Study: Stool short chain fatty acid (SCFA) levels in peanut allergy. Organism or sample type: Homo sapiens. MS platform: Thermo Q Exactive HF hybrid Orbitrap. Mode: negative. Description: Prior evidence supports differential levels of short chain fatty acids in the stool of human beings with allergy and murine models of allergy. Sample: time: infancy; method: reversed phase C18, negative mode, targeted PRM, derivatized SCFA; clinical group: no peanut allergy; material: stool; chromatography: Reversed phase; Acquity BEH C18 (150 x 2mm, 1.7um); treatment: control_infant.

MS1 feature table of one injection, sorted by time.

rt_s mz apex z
476 237.955 7.3e3 -
476 210.983 6.9e3 -
476 234.157 5.9e3 -
476 252.012 6.2e3 -
476 411.109 6.0e3 -
476 308.889 1.4e4 -
476 237.944 7.9e3 -
476 223.091 7.6e3 -
476 285.080 7.3e3 -
476 328.947 7.2e3 -
476 312.935 7.1e3 -
476 469.280 6.4e3 -
477 184.024 1.9e4 -
477 266.947 1.8e4 -
477 247.889 6.4e3 -
477 433.836 6.2e3 -
477 345.170 5.9e3 -
477 196.921 7.1e3 -
477 393.893 6.1e3 -
477 310.887 8.4e3 -
477 386.862 7.0e3 -
477 209.012 6.9e3 -
477 256.918 6.1e3 -
477 201.014 1.3e4 -
477 411.893 7.8e3 -
477 444.890 6.2e3 -
478 357.101 8.4e3 -
478 220.072 8.3e3 -
478 313.165 6.3e3 -
478 200.997 5.9e3 -
478 320.890 1.2e4 -
478 325.165 1.1e4 -
478 285.134 5.9e3 -
479 318.874 9.1e3 -
479 186.112 7.2e3 -
479 263.889 6.0e3 -
479 327.163 5.8e3 -
479 229.071 1.0e4 -
479 316.874 6.6e3 -
479 169.049 6.4e3 -
479 433.836 6.1e3 -
479 169.833 8.2e3 -
479 312.884 6.4e3 -
479 236.936 5.7e3 -
479 210.040 6.4e3 -
479 183.913 5.8e3 -
480 297.116 9.2e3 -
480 176.883 8.5e3 -
480 396.881 7.2e3 -
480 187.941 6.7e3 -
480 190.946 9.3e3 -
480 187.060 6.7e3 -
480 352.912 6.6e3 -
480 341.160 6.2e3 -
480 227.128 5.7e3 -
480 323.078 1.3e4 -
480 165.893 1.2e4 -
480 411.854 7.2e3 -
480 197.922 6.9e3 -
480 244.939 6.5e3 -
480 259.013 6.0e3 -
480 185.915 8.9e3 -
480 267.886 8.1e3 -
480 209.012 7.3e3 -
480 178.814 6.9e3 -
480 437.848 6.7e3 -
480 225.915 5.9e3 -
480 210.949 5.8e3 -
481 168.948 8.5e3 -
481 411.145 1.9e4 -
481 229.132 1.6e4 -
481 318.952 6.0e3 -
481 365.140 1.3e4 -
481 345.901 8.5e3 -
482 335.093 1.9e4 -
482 159.101 1.7e4 -
482 341.178 1.2e4 -
482 373.904 7.7e3 -
482 229.143 1.3e4 -
483 439.020 1.8e4 -
483 301.122 1.5e4 -
483 436.021 1.3e4 -
483 185.081 2.3e4 -
483 329.027 2.2e4 -
483 395.019 1.7e4 -
483 330.049 1.5e4 -
483 361.997 1.3e4 -
483 430.927 8.9e3 -
483 427.987 2.2e4 -
483 379.921 1.9e4 -
483 162.911 1.8e4 -
483 244.947 1.6e4 -
484 264.077 2.1e4 -
484 307.031 2.0e4 -
484 294.073 2.0e4 -
484 227.965 1.7e4 -
484 174.914 1.6e4 -
484 393.171 1.3e4 -
484 152.045 1.3e4 -
484 323.005 2.0e4 -
484 263.004 1.7e4 -
484 325.992 1.7e4 -
484 263.155 1.5e4 -
484 175.967 1.2e4 -
484 325.031 1.2e4 -
484 357.185 1.5e4 -
484 196.921 1.1e4 -
485 182.100 1.9e4 -
485 228.963 1.9e4 -
485 201.905 1.7e4 -
485 341.154 1.2e4 -
485 309.152 1.1e4 -
485 401.027 2.1e4 -
485 160.914 1.6e4 -
485 227.037 1.6e4 -
485 339.126 1.3e4 -
485 297.080 1.2e4 -
485 385.879 1.0e4 -
485 154.995 8.4e3 -
485 375.877 1.9e4 -
485 296.144 1.9e4 -
485 361.082 1.6e4 -
485 341.106 1.5e4 -
485 185.006 1.4e4 -
485 391.896 1.2e4 -
485 228.095 1.2e4 -
485 288.914 8.9e3 -
485 307.890 8.4e3 -
485 162.838 7.6e3 -
485 298.887 1.9e4 -
485 199.939 1.2e4 -
485 168.919 1.2e4 -
485 328.894 1.1e4 -
485 379.083 1.0e4 -
486 364.877 1.5e4 -
486 400.909 1.1e4 -
486 157.049 1.5e4 -
486 339.908 1.0e4 -
486 257.139 1.0e4 -
486 190.946 9.3e3 -
486 197.922 6.3e3 -
486 179.901 9.8e3 -
486 239.122 8.6e3 -
486 392.869 8.3e3 -
486 290.873 2.1e4 -
486 165.893 9.2e3 -
486 160.841 8.7e3 -
486 459.884 6.5e3 -
486 321.191 6.0e3 -
486 194.945 5.9e3 -
487 209.833 1.4e4 -
487 288.953 1.2e4 -
487 267.847 1.2e4 -
487 430.928 9.5e3 -
487 426.847 8.8e3 -
487 314.873 1.1e4 -
487 242.874 8.5e3 -
487 411.893 7.2e3 -
487 168.029 1.4e4 -
487 247.923 1.4e4 -
487 160.934 8.1e3 -
487 323.900 7.1e3 -
487 313.880 6.2e3 -
487 403.878 6.2e3 -
488 199.097 1.2e4 -
488 301.918 1.2e4 -
488 312.935 8.9e3 -
488 257.819 8.7e3 -
488 202.985 8.5e3 -
488 309.856 6.6e3 -
488 154.945 5.8e3 -
488 154.989 8.5e3 -
488 188.932 7.8e3 -
488 297.116 7.0e3 -
488 356.161 6.9e3 -
488 327.973 5.7e3 -
488 208.934 1.5e4 -
488 299.149 1.1e4 -
488 176.883 9.0e3 -
488 292.128 8.0e3 -
488 390.874 7.9e3 -
488 369.137 7.3e3 -
488 369.905 7.1e3 -
488 337.888 5.8e3 -
488 309.879 1.4e4 -
488 185.915 8.9e3 -
488 171.101 8.6e3 -
488 275.905 8.3e3 -
488 399.919 7.7e3 -
488 159.981 7.3e3 -
488 366.874 6.9e3 -
489 257.103 1.1e4 -
489 254.905 1.0e4 -
489 295.079 9.9e3 -
489 325.861 9.9e3 -
489 261.892 8.0e3 -
489 228.125 7.1e3 -
489 319.888 6.6e3 -
489 379.155 1.2e4 -
489 365.888 7.8e3 -
489 168.948 7.7e3 -
489 187.133 7.5e3 -
489 329.160 6.8e3 -
489 312.884 5.8e3 -
489 317.055 1.6e4 -
489 371.153 1.4e4 -
489 215.066 8.4e3 -
489 219.949 8.4e3 -
489 162.018 6.2e3 -
489 215.009 2.3e4 -
489 248.909 1.5e4 -
489 427.858 1.4e4 -
489 265.108 1.3e4 -
489 341.178 1.2e4 -
489 323.000 9.2e3 -
490 290.037 1.9e4 -
490 309.101 1.2e4 -
490 264.077 2.2e4 -
490 318.999 1.8e4 -
490 263.156 1.4e4 -
490 444.127 1.2e4 -
490 174.915 1.0e4 -
490 307.031 2.2e4 -
490 401.027 1.8e4 -
490 361.997 1.6e4 -
490 227.965 1.4e4 -
490 180.930 1.0e4 -
490 317.003 2.3e4 -
490 182.100 2.2e4 -
490 323.005 2.1e4 -
490 156.914 1.3e4 -
491 298.943 2.0e4 -
491 329.027 1.9e4 -
491 305.033 1.8e4 -
491 395.019 1.6e4 -
491 291.883 1.6e4 -
491 249.904 1.6e4 -
491 402.898 1.4e4 -
491 284.924 1.3e4 -
491 463.895 1.3e4 -
491 265.030 1.2e4 -
491 325.111 1.2e4 -
491 358.177 1.1e4 -
491 170.984 1.1e4 -
491 290.903 1.1e4 -
491 332.026 9.8e3 -
491 181.015 1.6e4 -
491 436.021 1.4e4 -
491 357.185 1.2e4 -
491 200.128 1.2e4 -
491 263.003 1.1e4 -
491 235.990 9.2e3 -
491 297.900 1.8e4 -
491 174.996 1.8e4 -
491 289.099 1.8e4 -
491 325.003 1.7e4 -
491 340.103 1.7e4 -
491 339.087 1.6e4 -
491 203.055 9.8e3 -
492 361.082 2.1e4 -
492 260.077 1.6e4 -
492 356.923 1.6e4 -
492 384.884 1.3e4 -
492 150.946 1.2e4 -
492 312.935 1.2e4 -
492 401.925 2.3e4 -
492 282.936 1.8e4 -
492 445.183 1.7e4 -
492 283.100 1.6e4 -
492 259.062 1.4e4 -
492 180.928 1.1e4 -
492 346.953 9.3e3 -
493 247.923 1.5e4 -
493 324.013 1.3e4 -
493 228.188 1.1e4 -
493 187.133 8.8e3 -
493 481.160 1.4e4 -
493 286.908 1.4e4 -
493 244.985 9.8e3 -
493 295.079 7.2e3 -
493 196.946 2.0e4 -
493 453.285 1.2e4 -
493 212.019 9.3e3 -
493 251.092 8.6e3 -
493 183.026 7.7e3 -
494 430.860 1.1e4 -
494 228.959 1.1e4 -
494 430.927 8.4e3 -
494 494.119 1.2e4 -
494 156.914 8.7e3 -
494 369.905 8.6e3 -
494 366.874 8.5e3 -
494 292.986 7.5e3 -
494 165.018 1.5e4 -
494 294.984 1.0e4 -
494 273.134 9.1e3 -
494 156.065 6.9e3 -
494 321.191 6.5e3 -
494 352.912 6.5e3 -
494 187.941 6.3e3 -
494 215.092 1.2e4 -
494 162.838 9.8e3 -
494 171.101 7.9e3 -
495 243.955 9.2e3 -
495 309.869 7.5e3 -
495 176.816 6.8e3 -
495 237.955 6.4e3 -
495 177.904 6.3e3 -
495 233.946 7.0e3 -
495 297.080 6.6e3 -
495 181.931 6.4e3 -
495 168.948 6.5e3 -
495 426.848 6.5e3 -
496 322.159 1.5e4 -
496 299.132 1.4e4 -
496 182.987 1.0e4 -
496 165.929 6.5e3 -
496 337.888 7.2e3 -
496 162.018 7.3e3 -
496 445.111 7.0e3 -
496 271.118 6.1e3 -
496 274.960 7.0e3 -
497 244.887 7.5e3 -
497 396.881 6.4e3 -
497 312.884 6.4e3 -
497 214.144 6.2e3 -
497 228.993 8.9e3 -
497 392.869 7.5e3 -
497 245.175 6.8e3 -
497 210.040 6.6e3 -
497 319.888 6.5e3 -
497 189.076 6.5e3 -
497 164.045 6.4e3 -
497 174.914 1.6e4 -
497 313.028 8.2e3 -
497 197.922 7.2e3 -
497 188.932 6.2e3 -
497 174.001 7.8e3 -
497 239.934 6.2e3 -
497 234.157 5.8e3 -
498 160.914 1.2e4 -
498 299.026 8.8e3 -
498 257.065 1.9e4 -
498 314.114 8.4e3 -
498 296.147 6.1e3 -
499 199.939 8.5e3 -
499 335.093 7.7e3 -
499 329.838 6.0e3 -
499 307.141 1.0e4 -
499 390.874 8.4e3 -
499 183.026 6.7e3 -
499 200.997 5.9e3 -
499 340.047 5.9e3 -
499 391.044 1.1e4 -
499 411.854 6.4e3 -
499 386.862 6.3e3 -
499 313.880 6.2e3 -
499 183.913 5.8e3 -
499 301.918 1.2e4 -
499 229.144 7.9e3 -
499 201.076 6.2e3 -
500 261.058 1.5e4 -
500 365.888 7.8e3 -
500 377.866 6.0e3 -
500 437.848 5.8e3 -
500 265.889 1.7e4 -
500 359.133 6.5e3 -
500 207.065 1.3e4 -
500 329.106 6.3e3 -
501 252.883 6.2e3 -
501 292.870 1.1e4 -
501 356.161 9.5e3 -
501 242.874 9.0e3 -
501 234.157 5.8e3 -
501 425.125 1.4e4 -
501 277.876 1.2e4 -
501 320.903 9.5e3 -
501 154.989 7.5e3 -
502 341.106 1.8e4 -
502 214.144 5.7e3 -
502 257.139 1.6e4 -
502 162.892 7.9e3 -
503 225.915 6.2e3 -
503 243.087 5.9e3 -
503 352.174 1.1e4 -
503 425.161 7.9e3 -
503 288.914 7.7e3 -
503 239.934 6.7e3 -
503 315.123 6.2e3 -
503 379.193 1.6e4 -
503 385.975 1.3e4 -
503 325.111 1.2e4 -
503 160.841 9.5e3 -
503 315.191 8.9e3 -
503 168.919 6.9e3 -
503 324.942 6.5e3 -
504 261.892 9.3e3 -
504 197.922 6.6e3 -
504 320.870 5.7e3 -
504 259.154 1.4e4 -
